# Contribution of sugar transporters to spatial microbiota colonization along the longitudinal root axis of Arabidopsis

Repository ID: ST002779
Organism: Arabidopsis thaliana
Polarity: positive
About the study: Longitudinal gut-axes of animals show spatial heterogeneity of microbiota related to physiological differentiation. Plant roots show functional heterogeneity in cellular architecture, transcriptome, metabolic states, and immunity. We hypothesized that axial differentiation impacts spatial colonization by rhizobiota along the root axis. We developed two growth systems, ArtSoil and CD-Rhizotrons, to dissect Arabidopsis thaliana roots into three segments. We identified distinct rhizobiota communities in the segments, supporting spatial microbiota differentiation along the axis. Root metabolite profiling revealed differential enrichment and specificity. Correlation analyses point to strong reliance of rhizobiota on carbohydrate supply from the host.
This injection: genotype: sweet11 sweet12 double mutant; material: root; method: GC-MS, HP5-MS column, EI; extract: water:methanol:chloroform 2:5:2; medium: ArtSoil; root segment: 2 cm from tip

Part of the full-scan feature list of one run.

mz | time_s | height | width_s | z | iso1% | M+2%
146.1 | 352 | 3.7e3 | 4 | - | - | -
179.0 | 353 | 1.9e3 | 2 | - | - | -
120.0 | 355 | 2.8e3 | 2 | - | - | -
197.0 | 355 | 4.0e3 | 1 | 1 | 17 | -
241.0 | 355 | 3.7e3 | 2 | 1 | 17 | -
65.0 | 355 | 1.5e3 | 2 | - | - | -
136.0 | 355 | 8.5e3 | 2 | - | - | -
181.0 | 355 | 4.5e3 | 2 | 1 | 15 | -
83.0 | 355 | 2.9e3 | 1 | - | - | -
137.0 | 355 | 2.9e3 | 1 | - | - | -
95.0 | 355 | 2.6e3 | 1 | - | - | -
93.0 | 355 | 2.6e3 | 2 | - | - | -
137.9 | 355 | 2.1e3 | 1 | - | - | -
92.0 | 355 | 2.0e3 | 2 | - | - | -
98.0 | 355 | 1.9e3 | 2 | - | - | -
99.0 | 355 | 1.6e3 | 2 | - | - | -
97.0 | 356 | 5.6e3 | 2 | - | - | -
112.0 | 356 | 2.0e3 | 2 | - | - | -
84.0 | 356 | 1.5e3 | 2 | - | - | -
211.0 | 357 | 5.1e3 | 1 | 1 | 10 | -
232.9 | 357 | 1.9e3 | 1 | - | - | -
124.9 | 357 | 1.4e3 | 1 | - | - | -
263.0 | 357 | 1.3e4 | 1 | 1 | 28 | -
177.0 | 357 | 1.0e4 | 1 | - | - | -
265.0 | 357 | 9.9e3 | 1 | 1 | 27 | 17
205.0 | 357 | 6.2e3 | 1 | - | - | -
117.0 | 357 | 6.2e3 | 2 | - | - | -
249.0 | 357 | 5.9e3 | 1 | 1 | 20 | 13
119.0 | 357 | 5.5e3 | 1 | - | - | -
248.0 | 357 | 5.4e3 | 1 | - | - | -
96.0 | 357 | 5.4e3 | 1 | - | - | -
203.0 | 357 | 5.0e3 | 1 | - | - | -
140.0 | 357 | 4.0e3 | 1 | - | - | -
190.0 | 357 | 3.9e3 | 1 | - | - | -
162.9 | 357 | 3.6e3 | 1 | - | - | -
175.0 | 357 | 3.5e3 | 1 | - | - | -
124.0 | 357 | 3.3e3 | 1 | - | - | -
179.0 | 357 | 2.7e3 | 1 | - | - | -
177.9 | 357 | 2.7e3 | 1 | - | - | -
88.9 | 357 | 2.2e3 | 3 | - | - | -
160.9 | 357 | 2.1e3 | 1 | - | - | -
158.9 | 357 | 1.9e3 | 1 | - | - | -
175.9 | 357 | 1.9e3 | 2 | - | - | -
129.0 | 357 | 1.6e3 | 1 | - | - | -
116.0 | 357 | 1.5e3 | 2 | - | - | -
203.9 | 357 | 1.4e3 | 1 | - | - | -
85.0 | 358 | 3.4e3 | 1 | - | - | -
164.9 | 358 | 2.7e3 | 2 | - | - | -
145.0 | 358 | 2.3e3 | 2 | - | - | -
221.0 | 358 | 1.7e3 | 2 | 1 | 24 | 19
154.0 | 358 | 4.4e3 | 1 | - | - | -
155.0 | 358 | 1.4e3 | 2 | - | - | -
115.0 | 359 | 3.8e3 | 3 | - | - | -
113.1 | 359 | 4.2e3 | 1 | - | - | -
171.1 | 359 | 4.1e3 | 1 | 1 | 16 | -
87.0 | 359 | 3.5e3 | 3 | - | - | -
71.1 | 359 | 3.2e3 | 3 | - | - | -
146.1 | 360 | 3.2e3 | 6 | - | - | -
157.0 | 361 | 2.1e3 | 1 | - | - | -
174.0 | 364 | 4.2e3 | 1 | 1 | 16 | -
228.0 | 364 | 5.5e3 | 1 | 1 | 16 | -
95.0 | 366 | 1.9e3 | 3 | - | - | -
128.1 | 366 | 5.0e3 | 2 | - | - | -
97.1 | 366 | 5.0e3 | 2 | - | - | -
166.0 | 367 | 5.1e3 | 2 | - | - | -
71.0 | 368 | 3.1e3 | 4 | - | - | -
174.1 | 368 | 8.0e3 | 1 | - | - | -
119.0 | 369 | 5.2e3 | 1 | - | - | -
211.0 | 369 | 5.0e3 | 1 | 1 | 14 | -
162.9 | 369 | 3.7e3 | 2 | - | - | -
85.0 | 369 | 2.7e3 | 2 | - | - | -
89.0 | 369 | 2.1e3 | 2 | - | - | -
263.0 | 369 | 1.1e4 | 1 | - | - | -
177.0 | 369 | 9.8e3 | 1 | 1 | 21 | 27
265.0 | 369 | 9.7e3 | 1 | 1 | 31 | 17
140.0 | 369 | 7.0e3 | 1 | - | - | -
203.0 | 369 | 5.1e3 | 1 | 1 | 23 | -
205.0 | 369 | 5.1e3 | 2 | - | - | -
248.0 | 369 | 4.6e3 | 1 | - | - | -
96.0 | 369 | 4.4e3 | 2 | - | - | -
249.0 | 369 | 4.3e3 | 2 | 1 | 26 | 13
145.0 | 369 | 4.2e3 | 1 | - | - | -
194.0 | 369 | 4.1e3 | 1 | - | - | -
190.0 | 369 | 3.8e3 | 2 | - | - | -
87.0 | 369 | 3.5e3 | 2 | - | - | -
174.9 | 369 | 3.4e3 | 2 | - | - | -
124.0 | 369 | 3.2e3 | 1 | - | - | -
187.0 | 369 | 3.1e3 | 1 | 1 | 18 | -
105.0 | 369 | 2.5e3 | 2 | - | - | -
164.9 | 369 | 2.4e3 | 1 | - | - | -
160.9 | 369 | 2.0e3 | 1 | - | - | -
124.9 | 369 | 1.7e3 | 1 | - | - | -
194.9 | 369 | 1.6e3 | 1 | - | - | -
159.0 | 369 | 1.6e3 | 1 | - | - | -
221.0 | 369 | 1.5e3 | 2 | - | - | -
233.0 | 369 | 1.5e3 | 2 | - | - | -
264.0 | 370 | 3.4e3 | 1 | - | - | -
103.9 | 370 | 2.7e3 | 2 | - | - | -
175.9 | 370 | 2.1e3 | 2 | - | - | -
109.0 | 370 | 1.9e3 | 2 | - | - | -
